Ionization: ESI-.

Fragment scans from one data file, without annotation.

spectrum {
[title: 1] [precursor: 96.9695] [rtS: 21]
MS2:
(78.9589 100)
}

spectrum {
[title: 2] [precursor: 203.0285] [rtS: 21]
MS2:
(61.9881 100) / (118.0510 21) / (203.0289 8) / (159.0024 5) / (72.0089 2)
}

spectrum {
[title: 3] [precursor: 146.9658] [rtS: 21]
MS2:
(61.9881 100) / (129.0192 31) / (85.0294 19) / (87.0086 16)
}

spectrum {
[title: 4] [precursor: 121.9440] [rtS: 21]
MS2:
(119.9469 100) / (121.9440 36)
}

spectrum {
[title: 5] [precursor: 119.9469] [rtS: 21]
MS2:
(119.9469 100) / (92.9280 69) / (94.9251 47) / (96.9222 8)
}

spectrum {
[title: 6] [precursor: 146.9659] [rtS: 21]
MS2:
(61.9880 100) / (85.0294 18) / (129.0192 16) / (87.0086 13)
}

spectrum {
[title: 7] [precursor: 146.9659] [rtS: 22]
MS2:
(61.9881 100) / (129.0193 7) / (85.0294 5)
}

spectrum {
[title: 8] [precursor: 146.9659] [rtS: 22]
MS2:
(61.9881 100)
}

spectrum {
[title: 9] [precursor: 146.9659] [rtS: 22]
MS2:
(146.9660 100) / (119.9471 11) / (121.9441 4)
}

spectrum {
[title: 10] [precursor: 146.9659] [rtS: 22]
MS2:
(61.9881 100)
}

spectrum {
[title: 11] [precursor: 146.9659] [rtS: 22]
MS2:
(61.9881 100) / (129.0193 15)
}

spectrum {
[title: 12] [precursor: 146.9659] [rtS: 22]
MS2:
(61.9880 100) / (129.0195 19) / (85.0294 16) / (87.0087 12)
}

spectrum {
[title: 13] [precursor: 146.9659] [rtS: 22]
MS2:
(61.9881 100)
}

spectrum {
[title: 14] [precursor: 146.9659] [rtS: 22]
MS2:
(61.9880 100) / (129.0194 42) / (85.0294 18)
}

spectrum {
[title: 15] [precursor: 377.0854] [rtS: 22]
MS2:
(377.0848 100) / (61.9881 25)
}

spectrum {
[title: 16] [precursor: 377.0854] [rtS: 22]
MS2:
(377.0856 100) / (146.9660 6) / (341.1091 5)
}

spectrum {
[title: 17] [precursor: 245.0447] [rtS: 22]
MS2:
(61.9881 100) / (74.0247 8) / (160.0615 7)
}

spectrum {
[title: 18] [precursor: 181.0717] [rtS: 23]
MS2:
(136.9837 100) / (181.0722 87)
}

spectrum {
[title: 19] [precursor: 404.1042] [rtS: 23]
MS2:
(133.0142 100) / (404.1042 46) / (377.0853 24) / (168.0336 20) / (245.0447 13)
(379.0821 8) / (134.0176 5) / (378.0892 3)
}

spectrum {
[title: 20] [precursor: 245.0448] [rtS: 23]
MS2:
(61.9880 100) / (160.0616 12)
}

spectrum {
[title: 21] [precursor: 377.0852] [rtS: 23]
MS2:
(377.0851 100) / (341.1089 5)
}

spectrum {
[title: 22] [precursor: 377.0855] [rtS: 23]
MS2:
(377.0856 100) / (341.1091 5)
}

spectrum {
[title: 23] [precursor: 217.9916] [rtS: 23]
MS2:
(118.0510 100) / (146.9660 21) / (133.0142 10) / (181.0718 7) / (96.9695 5)
(96.9600 5) / (119.0542 5) / (146.0459 4) / (174.0772 4) / (119.9468 3)
(128.0353 3)
}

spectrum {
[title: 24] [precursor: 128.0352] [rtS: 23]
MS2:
(128.0354 100) / (82.0297 7)
}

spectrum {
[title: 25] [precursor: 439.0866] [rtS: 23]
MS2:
(439.0866 100)
}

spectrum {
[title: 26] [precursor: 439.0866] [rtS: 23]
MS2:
(96.9696 100) / (439.0858 32) / (96.9602 18) / (78.9589 14)
}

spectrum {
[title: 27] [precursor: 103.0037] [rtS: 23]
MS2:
(96.9695 100) / (103.0037 39)
}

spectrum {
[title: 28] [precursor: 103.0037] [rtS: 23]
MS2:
(59.0135 100) / (103.0039 7)
}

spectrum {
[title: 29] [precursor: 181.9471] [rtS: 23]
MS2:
(181.9471 100)
}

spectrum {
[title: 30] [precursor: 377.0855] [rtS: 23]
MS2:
(377.0855 100) / (341.1078 5) / (146.9660 4)
}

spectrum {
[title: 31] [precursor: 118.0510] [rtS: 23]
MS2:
(118.0509 100)
}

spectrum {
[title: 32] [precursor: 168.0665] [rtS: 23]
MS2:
(168.0665 100)
}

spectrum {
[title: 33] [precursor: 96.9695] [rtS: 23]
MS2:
(78.9589 100) / (79.9572 8)
}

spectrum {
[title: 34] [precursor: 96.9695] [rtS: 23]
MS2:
(78.9589 100) / (96.9695 15) / (79.9572 3)
}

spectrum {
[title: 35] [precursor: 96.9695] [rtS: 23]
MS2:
(78.9590 100) / (96.9696 14) / (79.9573 3)
}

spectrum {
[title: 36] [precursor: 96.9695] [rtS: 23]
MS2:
(78.9590 100) / (79.9573 72)
}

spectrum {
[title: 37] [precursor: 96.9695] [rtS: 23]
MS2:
(78.9589 100) / (79.9572 6)
}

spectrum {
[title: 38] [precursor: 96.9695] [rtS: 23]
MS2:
(78.9589 100) / (79.9572 7)
}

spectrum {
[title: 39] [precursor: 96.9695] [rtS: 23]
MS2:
(78.9589 100) / (79.9572 9)
}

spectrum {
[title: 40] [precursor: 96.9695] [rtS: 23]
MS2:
(78.9590 100) / (79.9574 9)
}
